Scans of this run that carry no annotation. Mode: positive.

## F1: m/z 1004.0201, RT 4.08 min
{"mz": [274.091,427.066,520.017,528.769,568.906,609.281,634.987,651.062,774.240,785.802,792.854,794.130,855.734,884.642,884.738,902.046,933.969,943.987,944.282,944.989,945.461,995.963], "intensity": [18.2,14.3,13.1,10.3,12.3,12.2,11.8,11.1,12.2,12.0,11.3,13.4,10.3,18.9,11.8,14.3,12.2,100.0,15.1,22.3,8.3,11.3]}

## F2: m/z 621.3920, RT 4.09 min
{"mz": [166.087,177.113,184.829,195.121,196.989,210.130,213.122,236.174,265.163,266.070,271.082,272.107,274.184,356.019,391.204,429.898,452.170,478.988,488.954,501.295,544.957,589.222], "intensity": [66.1,70.9,82.3,89.5,56.4,87.1,56.4,59.7,62.1,80.7,64.5,68.6,72.6,60.5,72.6,59.7,67.7,56.4,72.6,100.0,82.3,69.3]}

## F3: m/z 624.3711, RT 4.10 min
{"mz": [177.108,188.098,245.134,287.148,307.114,308.133,321.260,346.943,355.081,361.199,397.261,405.008,410.683,433.011,464.205,469.528,477.999,507.944,507.992,531.217,559.145,622.028], "intensity": [13.5,16.2,12.0,14.0,17.5,13.4,15.2,10.7,21.4,15.8,13.4,13.8,14.3,13.1,13.1,17.5,12.8,10.4,19.5,10.8,11.0,100.0]}

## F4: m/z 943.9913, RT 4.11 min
{"mz": [240.968,267.081,268.169,458.945,470.478,480.696,484.360,547.247,556.933,578.846,586.166,591.184,627.432,697.159,713.794,715.636,763.063,769.818,789.974,804.625,851.035,943.993], "intensity": [6.7,9.1,6.0,6.6,5.3,10.8,6.7,7.8,6.2,5.2,7.0,9.8,7.6,6.5,8.4,7.7,5.8,6.2,7.6,7.3,7.9,100.0]}

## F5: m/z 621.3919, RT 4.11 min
{"mz": [168.102,234.833,265.168,323.940,327.204,341.180,362.963,387.122,440.052,441.271,443.200,444.858,447.082,448.881,475.100,475.200,514.672,536.607,540.011,546.252,558.009,576.772], "intensity": [100.0,40.3,52.3,60.4,45.0,47.0,49.0,43.6,60.4,42.9,57.7,45.0,40.3,48.3,62.4,52.3,69.8,53.7,38.3,47.0,76.5,46.3]}

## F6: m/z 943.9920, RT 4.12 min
{"mz": [289.093,326.947,353.002,358.001,385.187,425.007,451.987,480.487,485.903,556.901,575.073,599.907,636.984,642.196,647.189,703.610,705.762,718.746,748.999,753.122,790.974,943.993], "intensity": [7.1,10.1,14.7,8.4,11.8,6.5,7.2,10.3,8.4,8.7,7.0,8.6,6.5,7.2,9.4,6.5,9.0,7.1,9.0,6.5,8.9,100.0]}

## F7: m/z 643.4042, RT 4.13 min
{"mz": [168.103,177.113,188.101,199.119,221.135,222.151,245.118,265.186,313.191,327.209,436.871,447.226,487.322,488.893,497.156,500.231,509.010,522.606,545.188,547.892,608.863,615.317], "intensity": [49.5,100.0,88.0,44.6,39.7,47.3,35.9,77.7,38.0,40.2,51.1,40.8,42.4,35.9,44.6,47.8,40.2,39.7,40.2,50.0,38.0,44.0]}

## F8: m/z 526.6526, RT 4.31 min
{"mz": [216.024,240.785,305.154,312.143,331.084,354.839,362.182,372.180,393.210,395.961,406.946,435.219,436.219,437.263,446.726,466.098,479.240,481.259,489.204], "intensity": [61.7,56.1,51.7,62.2,49.4,48.4,52.8,55.6,50.0,50.0,51.7,48.9,52.3,85.0,55.6,50.6,83.9,100.0,54.5]}

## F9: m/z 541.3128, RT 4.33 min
{"mz": [177.112,239.147,262.123,269.068,305.925,318.033,349.185,368.966,376.195,393.214,419.216,421.493,424.471,427.276,433.481,442.498,455.111,480.243,498.480,515.770,521.999,539.288], "intensity": [37.5,40.0,38.3,44.6,43.3,43.3,53.3,44.6,44.2,41.2,42.1,41.7,57.1,45.8,100.0,47.5,45.8,39.2,44.2,36.7,41.7,40.0]}

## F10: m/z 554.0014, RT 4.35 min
{"mz": [221.139,232.135,236.129,287.014,312.384,349.408,393.206,423.257,442.223,452.015,458.745,475.809,480.481,531.482,537.294], "intensity": [77.4,63.4,66.9,70.4,60.5,62.7,100.0,69.7,89.5,73.2,60.5,60.5,67.6,70.4,65.5]}

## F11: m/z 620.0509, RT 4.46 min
{"mz": [177.114,199.130,221.102,258.033,265.166,267.166,293.214,433.960,437.228,451.741,462.144,474.964,498.484,508.055,508.134,521.418,557.659,585.176,602.067,604.010,613.325,615.343], "intensity": [38.7,39.0,29.0,27.9,36.1,29.4,100.0,50.5,30.1,32.3,29.0,29.4,27.5,40.1,30.1,29.0,35.7,33.4,38.3,35.7,32.0,28.6]}

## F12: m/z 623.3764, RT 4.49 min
{"mz": [175.095,179.142,237.140,284.893,293.132,323.150,355.152,393.288,397.053,404.001,413.269,422.924,443.199,465.966,466.556,481.764,498.011,529.035,540.001,563.284,585.056,605.313], "intensity": [43.1,57.5,41.8,67.1,42.5,58.2,56.8,63.0,54.1,43.1,52.7,67.8,52.7,57.5,81.5,70.6,50.7,51.4,100.0,52.7,47.9,56.2]}

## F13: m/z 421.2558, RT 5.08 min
{"mz": [197.128,225.043,241.924,247.082,250.051,259.146,266.098,293.012,294.944,319.928,323.225,337.008,337.043,341.243,343.233,361.230,362.239,362.427,369.049,374.059,386.924,421.260], "intensity": [10.4,16.5,12.5,9.8,9.3,14.0,14.0,12.0,16.1,18.8,19.5,11.1,11.1,16.3,11.5,100.0,14.7,10.6,22.2,9.8,15.4,24.5]}

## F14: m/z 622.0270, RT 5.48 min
{"mz": [203.047,256.961,260.092,268.189,302.741,308.046,313.135,382.887,390.930,403.143,409.010,428.375,441.175,448.665,459.147,484.047,503.969,539.995,558.028,561.213,604.424,622.029], "intensity": [15.2,14.1,12.2,13.4,13.7,11.1,11.9,11.9,12.1,14.1,13.4,18.6,10.8,12.8,17.2,10.6,10.6,16.3,14.8,13.7,15.6,100.0]}

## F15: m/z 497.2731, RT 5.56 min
{"mz": [246.996,260.855,267.099,280.873,313.200,323.137,323.951,364.997,387.226,388.214,389.227,391.057,421.067,435.224,443.353,453.952,454.955,456.958,495.273,497.276], "intensity": [8.6,15.5,8.2,9.6,7.9,14.2,8.7,16.9,11.0,7.5,4.5,7.2,7.9,10.0,8.3,10.3,7.5,10.4,5.4,100.0]}

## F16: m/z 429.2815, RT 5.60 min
{"mz": [198.859,202.960,207.185,215.105,255.089,294.866,298.817,324.857,332.992,342.813,346.919,376.277,387.232,391.973,429.278], "intensity": [9.9,20.3,12.1,16.4,10.4,9.5,8.9,13.9,10.7,6.4,5.5,7.6,19.4,4.1,100.0]}

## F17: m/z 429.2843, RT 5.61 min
{"mz": [188.915,189.048,195.115,231.055,274.020,297.023,300.923,305.115,316.924,327.118,334.856,387.243,405.186,426.307,429.284], "intensity": [10.6,5.0,9.4,12.2,10.9,8.0,14.6,16.6,4.9,16.1,9.7,8.5,13.1,9.5,100.0]}

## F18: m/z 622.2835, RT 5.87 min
{"mz": [195.130,240.172,244.928,245.146,262.146,278.998,319.202,325.147,335.209,382.217,394.296,437.190,439.044,442.227,498.277,502.240,503.251,512.875,562.261,563.274,577.037,622.280], "intensity": [15.7,31.3,15.7,15.7,15.1,15.7,16.8,16.6,14.3,26.2,15.9,20.9,20.9,26.2,24.3,28.0,15.9,17.6,88.1,18.2,13.9,100.0]}

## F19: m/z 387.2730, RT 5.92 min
{"mz": [190.120,228.975,240.014,247.083,248.819,271.034,345.244,355.211,360.989,365.902,369.152,371.044,387.274], "intensity": [9.1,8.0,6.5,10.8,14.2,8.1,6.5,7.3,12.0,10.0,5.5,5.1,100.0]}

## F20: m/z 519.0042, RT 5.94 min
{"mz": [184.072,188.122,203.148,214.887,301.990,315.909,333.144,342.153,357.038,361.195,376.977,386.863,396.954,404.950,409.863,424.469,433.972,442.477,451.987,484.102,498.486,517.307], "intensity": [100.0,7.8,18.0,8.6,7.8,10.6,8.8,10.1,9.0,9.9,10.7,12.1,11.9,8.5,8.7,11.0,13.9,10.6,8.7,8.0,10.9,10.0]}

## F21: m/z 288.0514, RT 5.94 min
{"mz": [165.976,195.139,202.112,223.043,224.052,230.123,236.051,237.054,259.118,270.037,271.050,272.032,286.152], "intensity": [9.5,12.0,9.7,26.5,18.2,10.5,100.0,36.0,9.5,56.6,18.3,22.5,11.2]}

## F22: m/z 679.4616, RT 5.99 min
{"mz": [182.090,214.079,222.098,267.926,271.161,288.248,303.135,365.811,373.162,392.245,403.051,410.900,413.227,433.043,447.007,459.810,466.204,518.946,578.234,591.293,596.300,634.025], "intensity": [73.2,65.1,51.2,61.8,92.7,100.0,84.5,68.3,53.7,85.4,52.0,62.6,71.6,62.6,56.9,69.9,74.0,71.6,50.4,54.5,70.7,79.7]}

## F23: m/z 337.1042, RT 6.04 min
{"mz": [230.157,231.006,241.037,253.199,256.261,257.261,268.055,278.210,278.262,296.979,301.089,303.888,312.934,317.227,335.259,337.104], "intensity": [6.2,5.0,6.3,7.4,14.3,5.3,6.7,7.5,3.5,8.0,5.4,4.6,7.6,4.8,7.1,100.0]}

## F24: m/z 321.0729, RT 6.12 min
{"mz": [186.057,187.049,201.064,215.064,227.064,229.079,230.083,231.199,236.190,257.089,269.089,279.934,288.087,288.120,288.162,289.069,303.176,319.199], "intensity": [55.4,14.4,13.5,9.2,16.1,100.0,42.3,5.2,16.0,15.2,8.0,11.1,62.1,16.3,8.8,15.8,12.5,8.6]}

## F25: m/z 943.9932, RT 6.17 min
{"mz": [307.932,327.164,337.279,343.157,361.188,417.089,451.493,461.223,494.952,602.947,640.304,657.969,665.329,667.057,674.341,682.627,685.304,773.042,782.070,790.791,885.847,943.988], "intensity": [11.2,9.6,9.6,12.5,16.3,15.4,10.9,10.1,11.0,9.2,10.0,9.2,10.6,9.1,10.0,9.8,11.4,11.4,10.4,9.6,9.3,100.0]}

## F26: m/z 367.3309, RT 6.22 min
{"mz": [184.074,187.066,193.071,201.964,270.224,284.306,297.118,304.263,306.279,307.282,307.830,308.279,315.127,316.233,331.129,350.298,351.147,351.313,352.157,353.159], "intensity": [5.8,6.6,5.0,8.3,5.6,12.9,5.5,15.1,100.0,28.9,4.7,3.4,8.8,5.1,7.2,13.2,18.6,4.6,7.1,4.7]}

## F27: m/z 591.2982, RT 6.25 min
{"mz": [232.030,297.134,315.123,333.141,337.198,351.150,352.140,374.230,393.182,413.945,421.191,432.107,461.167,555.273,556.280,557.280,557.341,571.162,571.371,573.286,574.288,591.302], "intensity": [5.8,6.4,10.4,7.3,6.0,50.6,6.1,6.3,5.6,7.6,6.1,7.5,9.9,35.0,16.0,15.0,6.2,5.4,6.0,42.8,18.1,100.0]}

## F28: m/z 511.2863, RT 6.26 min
{"mz": [215.013,255.131,257.075,260.074,269.873,276.214,277.091,294.124,310.913,319.186,320.779,321.928,355.216,394.900,404.751,427.218,434.292,453.043,453.950,477.071,487.095,511.290], "intensity": [9.6,11.5,17.4,13.3,14.4,12.5,16.1,11.7,9.9,16.0,10.2,17.4,10.2,13.3,10.2,11.0,15.6,12.8,11.2,10.1,10.7,100.0]}

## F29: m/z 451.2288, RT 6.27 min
{"mz": [203.140,220.896,225.098,267.987,269.999,270.944,326.310,327.182,334.109,344.029,351.229,353.201,353.245,354.237,373.219,379.151,383.010,397.306,414.232,419.190,448.324,451.233], "intensity": [7.2,5.1,3.3,4.4,5.1,4.3,4.2,4.4,4.0,4.8,3.5,3.4,72.0,4.5,5.5,6.5,3.9,3.3,5.5,5.1,4.3,100.0]}

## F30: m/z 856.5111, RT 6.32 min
{"mz": [337.281,479.702,483.247,484.252,485.247,502.323,509.323,521.344,539.322,539.819,541.317,542.323,543.326,544.325], "intensity": [3.1,2.1,79.6,14.5,3.7,2.9,2.2,2.1,3.4,6.5,2.3,100.0,20.4,3.9]}

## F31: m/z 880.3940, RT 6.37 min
{"mz": [184.072,230.110,318.236,326.211,383.215,418.919,458.209,495.395,497.272,498.285,504.318,504.856,567.222,580.196,612.466,629.374,637.367,719.882,726.034,820.379,829.984,880.401], "intensity": [28.8,20.7,16.4,18.4,16.8,18.4,13.5,15.1,13.9,17.8,17.4,13.5,21.1,13.1,13.7,19.0,18.8,14.3,15.1,43.5,14.9,100.0]}

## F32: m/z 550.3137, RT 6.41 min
{"mz": [193.156,194.161,212.027,244.122,247.031,250.100,254.015,256.921,294.004,319.261,322.171,337.156,337.275,338.273,342.096,342.261,369.195,399.008,447.269,475.028,532.337,545.954], "intensity": [4.2,6.2,9.3,6.0,5.3,6.8,5.5,4.9,4.9,5.6,6.0,4.7,100.0,24.2,5.0,5.4,4.6,6.0,5.0,4.8,5.0,4.3]}

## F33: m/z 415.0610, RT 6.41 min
{"mz": [175.045,186.032,187.043,188.054,202.036,202.071,203.069,204.063,221.106,230.064,245.095,247.138,248.072,250.052,272.971,278.835,316.269,366.944,392.277,397.234,399.218,413.191], "intensity": [13.3,9.9,33.5,34.3,13.1,19.7,9.4,7.1,7.4,100.0,3.9,12.8,39.7,10.7,11.7,8.9,13.3,8.1,8.6,12.9,9.7,11.1]}

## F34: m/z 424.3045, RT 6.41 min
{"mz": [178.122,237.157,280.092,285.096,360.166,369.026,405.157,424.308], "intensity": [7.4,10.1,6.8,10.7,7.0,9.3,11.0,100.0]}

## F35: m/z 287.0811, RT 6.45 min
{"mz": [203.147,230.075,231.088,232.078,239.050,242.063,246.025,253.287,258.084,259.085,260.091,274.893,287.080], "intensity": [2.4,2.1,1.6,2.2,2.7,2.5,2.1,1.9,1.4,12.1,1.0,1.7,100.0]}

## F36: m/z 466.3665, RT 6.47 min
{"mz": [191.171,199.907,241.096,271.094,273.184,284.944,293.182,297.900,303.927,309.857,323.207,331.239,367.262,368.269,372.020,382.904,386.236,428.129,447.025,451.015,463.291], "intensity": [13.4,7.5,9.5,12.3,10.4,7.8,26.9,5.2,6.8,13.8,10.9,12.5,100.0,37.9,16.0,18.7,8.5,13.6,10.9,7.0,8.8]}

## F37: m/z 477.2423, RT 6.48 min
{"mz": [185.951,195.020,199.126,221.132,244.026,250.172,269.127,282.177,310.075,313.277,324.202,338.228,376.874,377.205,379.180,396.116,397.179,398.186,416.221,433.247,436.273,477.249], "intensity": [11.4,9.4,9.2,11.9,7.6,15.5,8.3,9.3,11.3,29.8,11.9,7.6,10.6,11.4,8.3,12.7,76.1,18.3,8.9,27.5,7.6,100.0]}

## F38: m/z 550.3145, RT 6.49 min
{"mz": [185.140,198.954,216.047,238.970,260.981,263.200,274.084,323.128,327.045,337.275,338.276,339.285,378.301,379.313,397.012,432.686,450.299,458.214,489.141,490.154,535.282,548.305], "intensity": [4.2,5.9,4.2,6.1,3.5,4.0,3.6,4.3,3.6,100.0,13.1,6.8,7.6,7.5,4.9,3.8,4.9,4.0,4.9,3.3,4.1,5.3]}

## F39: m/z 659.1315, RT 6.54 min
{"mz": [211.131,214.046,249.098,261.133,285.214,288.941,320.088,326.070,336.313,337.100,341.060,341.218,342.065,342.259,356.058,359.074,425.073,436.185,463.284,495.550,592.283,620.676], "intensity": [13.5,14.0,18.2,13.2,13.7,12.3,17.4,11.1,10.8,23.9,100.0,12.9,31.2,11.0,10.2,30.7,10.5,10.2,15.4,12.3,11.0,11.6]}

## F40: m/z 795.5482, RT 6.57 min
{"mz": [267.193,302.001,371.145,376.139,384.207,403.194,415.708,479.293,497.297,503.058,519.334,526.264,541.077,541.274,568.015,586.510,601.299,691.281,715.051,737.314,768.868,795.544], "intensity": [8.3,11.0,7.3,9.2,11.0,7.4,8.7,7.7,11.9,8.9,10.0,7.2,7.5,7.5,11.8,7.8,8.1,9.2,7.2,7.3,8.7,100.0]}

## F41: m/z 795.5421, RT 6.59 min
{"mz": [227.104,281.159,313.173,341.209,417.237,433.159,465.089,468.068,481.320,496.185,496.211,497.284,498.303,499.281,517.201,518.493,522.058,573.040,593.404,595.677,643.089,795.543], "intensity": [3.3,4.3,2.8,3.3,4.0,2.5,2.0,2.4,2.4,2.8,2.3,6.2,8.1,2.8,2.2,2.8,2.6,2.8,2.8,4.0,2.4,100.0]}

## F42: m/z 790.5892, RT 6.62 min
{"mz": [217.129,277.177,323.091,343.960,347.151,407.359,419.072,434.181,468.100,482.235,485.005,493.258,501.117,569.062,576.513,625.096,625.207,629.232,630.355,651.355,695.964,771.943], "intensity": [72.0,74.8,100.0,77.6,82.2,73.8,85.1,73.8,68.2,86.9,82.2,91.6,78.5,80.4,90.7,78.5,76.6,87.8,89.7,84.1,81.3,73.8]}

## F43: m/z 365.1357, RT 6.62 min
{"mz": [242.966,261.079,261.139,284.292,287.167,307.115,311.126,316.127,329.141,335.164,347.160], "intensity": [21.7,47.4,33.2,69.1,41.5,24.0,44.7,34.6,100.0,44.2,78.3]}

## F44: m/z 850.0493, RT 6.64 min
{"mz": [216.095,287.712,403.211,406.851,493.985,546.681,583.595,594.871,594.990,595.431,616.686,627.008,695.989,697.105,708.772,744.394,745.492,746.893,768.351,807.996,809.002,810.009], "intensity": [4.2,7.3,3.5,4.9,4.7,4.3,6.2,5.2,4.6,3.5,4.7,5.4,4.2,3.7,5.7,5.0,4.3,7.2,3.8,100.0,26.4,10.2]}

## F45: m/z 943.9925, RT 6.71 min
{"mz": [247.004,300.917,317.060,328.126,340.298,385.195,406.780,407.209,445.190,489.024,493.267,514.804,596.282,651.368,682.645,699.021,738.053,771.904,786.552,848.508,902.130,943.998], "intensity": [17.7,11.6,13.2,12.0,11.2,13.4,11.2,14.7,11.4,11.1,19.0,13.8,11.8,12.1,16.7,14.7,17.7,11.6,16.8,11.4,11.2,100.0]}

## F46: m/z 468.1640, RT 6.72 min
{"mz": [165.035,179.995,283.161,300.010,300.050,300.264,301.052,302.040,311.098,312.102,314.198,324.062,325.135,325.176,339.056,425.085,427.327,442.064,444.985,449.122,451.270], "intensity": [8.5,13.2,7.6,3.5,100.0,3.7,3.4,8.8,25.0,5.0,5.1,13.2,7.7,8.1,11.2,7.2,6.4,6.7,9.8,13.9,9.1]}

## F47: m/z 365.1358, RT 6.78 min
{"mz": [184.904,195.115,205.192,214.046,216.888,221.097,225.180,227.037,228.121,232.093,243.119,255.143,259.084,276.032,285.085,293.126,301.167,311.118,327.135,329.150,336.100,365.137], "intensity": [11.1,7.8,10.8,11.5,8.1,8.0,13.4,10.3,7.4,12.0,8.9,9.9,11.9,8.1,9.5,9.6,11.4,7.8,13.7,7.2,7.0,100.0]}

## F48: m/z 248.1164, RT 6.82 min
{"mz": [185.013,186.017,192.779,193.116,203.022,221.030], "intensity": [54.2,35.9,30.5,40.4,58.3,100.0]}

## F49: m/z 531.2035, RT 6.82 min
{"mz": [167.027,191.144,229.136,266.197,267.087,268.101,285.102,303.112,324.232,352.232,353.250,367.175,413.145,414.159,431.155,451.328,471.129,477.212,495.226,496.228,497.239,531.203], "intensity": [4.2,6.3,3.5,3.2,7.2,5.7,22.7,7.3,11.9,3.8,3.2,4.7,31.6,8.1,3.1,6.9,3.4,4.8,90.1,28.0,4.3,100.0]}

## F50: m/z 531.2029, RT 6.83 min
{"mz": [217.133,234.113,267.089,268.173,285.101,286.106,303.117,324.228,351.148,367.181,370.239,413.146,414.155,431.151,451.211,451.333,452.333,479.260,495.224,496.233,497.239,531.203], "intensity": [3.4,3.8,6.1,4.3,22.1,4.9,13.4,5.8,2.9,4.0,6.4,20.2,9.0,4.5,4.2,10.5,4.3,3.1,80.0,15.1,3.3,100.0]}

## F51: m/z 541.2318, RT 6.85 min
{"mz": [199.110,269.092,285.105,285.313,296.174,300.121,303.113,319.048,333.178,348.987,377.466,385.189,403.148,413.154,442.492,465.170,479.259,480.256,481.266,495.219,513.242,541.231], "intensity": [6.1,6.8,5.6,4.8,4.8,6.0,11.3,4.5,6.2,5.3,5.7,5.9,4.7,17.8,5.4,5.6,24.0,14.4,9.4,27.3,5.0,100.0]}

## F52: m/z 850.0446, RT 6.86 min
{"mz": [233.184,243.292,425.226,479.259,480.274,505.035,516.227,541.029,597.804,615.514,642.892,655.995,680.631,693.990,713.808,754.329,783.225,808.000,809.011,809.977,810.137,819.331], "intensity": [6.6,3.4,3.4,11.3,3.8,2.7,3.1,2.6,4.1,3.9,3.1,2.7,3.0,5.0,4.5,3.3,3.3,100.0,10.9,2.9,3.2,3.5]}

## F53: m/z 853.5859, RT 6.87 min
{"mz": [269.894,280.018,287.100,304.843,307.047,365.134,369.139,405.204,427.955,468.192,505.898,515.140,536.191,538.565,557.129,645.232,654.079,670.085,693.987,807.996,809.002,853.587], "intensity": [1.8,2.5,2.5,1.8,2.1,3.6,2.1,2.0,2.0,1.8,2.6,2.0,1.9,1.8,2.3,2.0,1.8,2.3,1.9,21.4,11.9,100.0]}

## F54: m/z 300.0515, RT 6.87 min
{"mz": [165.980,171.117,184.231,203.140,233.098,243.120,246.183,257.873,285.039,296.873,297.897,298.349], "intensity": [10.0,3.8,9.6,7.7,8.1,6.9,7.8,7.7,13.7,9.1,6.7,100.0]}

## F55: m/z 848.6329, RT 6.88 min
{"mz": [217.090,222.915,233.170,286.221,297.210,315.165,427.208,463.255,479.247,498.321,541.977,585.062,591.674,639.304,688.091,710.006,757.349,808.000,808.120,808.997,809.975,810.026], "intensity": [3.9,4.7,4.6,4.3,4.9,4.1,5.4,4.7,3.8,4.4,3.4,4.3,4.3,3.7,4.1,3.6,3.5,100.0,4.2,21.1,3.6,3.6]}

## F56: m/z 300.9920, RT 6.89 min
{"mz": [165.979,171.082,185.013,186.218,197.954,199.036,201.169,221.895,224.039,225.040,226.059,237.050,240.786,242.004,255.098,268.015,269.013,298.349,299.356,300.990], "intensity": [11.0,2.2,3.3,3.7,3.3,3.6,2.6,3.3,3.0,3.1,4.0,3.3,2.2,2.7,2.0,10.6,10.3,6.2,2.7,100.0]}

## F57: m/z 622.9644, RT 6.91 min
{"mz": [212.148,300.042,300.993,305.133,318.233,321.181,322.973,323.187,323.975,324.971,325.967,332.919,338.214,344.218,393.153,417.155,428.225,433.147,456.156,462.770,540.001,568.257], "intensity": [10.3,10.9,6.0,8.0,7.7,26.2,100.0,6.6,19.3,10.7,5.3,8.7,7.4,5.8,5.4,6.5,9.7,7.3,7.3,5.8,16.3,7.3]}

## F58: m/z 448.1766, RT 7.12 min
{"mz": [173.093,195.130,210.025,218.194,222.108,232.036,234.027,241.189,251.144,285.184,297.102,312.202,331.167,341.148,348.860,353.213,404.186,405.193,445.232,445.286,446.307,448.172], "intensity": [14.7,17.0,14.7,11.9,13.1,16.2,11.9,10.3,21.6,10.6,14.0,9.1,11.0,9.1,14.6,15.9,100.0,39.4,12.1,9.3,14.9,32.8]}

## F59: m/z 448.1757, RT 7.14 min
{"mz": [167.993,204.890,211.099,225.039,225.173,242.198,284.123,287.205,325.277,331.161,337.075,340.167,347.164,404.186,405.185,406.175,406.199,407.180,431.204,433.197,445.312,448.172], "intensity": [6.3,4.5,4.3,5.4,6.2,5.6,6.4,4.3,5.5,5.5,6.2,4.3,6.2,100.0,13.6,8.1,6.9,5.2,6.6,4.7,5.5,12.2]}

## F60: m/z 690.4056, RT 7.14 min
{"mz": [173.080,175.112,184.075,211.134,217.108,229.141,255.160,256.171,273.173,339.179,345.155,346.159,401.216,402.224,405.241,440.268,445.246,446.243,483.293,573.292,673.375,674.383], "intensity": [27.2,6.0,17.1,20.3,31.2,17.6,52.7,9.5,9.0,18.0,22.3,5.9,40.4,8.5,14.0,6.0,36.6,14.0,13.8,21.4,100.0,33.2]}

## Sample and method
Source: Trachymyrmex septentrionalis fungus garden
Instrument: maXis
Extract: dichloromethane/methanol
Material: fungus garden
Method: C18 reversed phase, ESI, maXis Q-TOF
Study: NSF T septentrionalis Fungus Gardens Extracts 01
MassIVE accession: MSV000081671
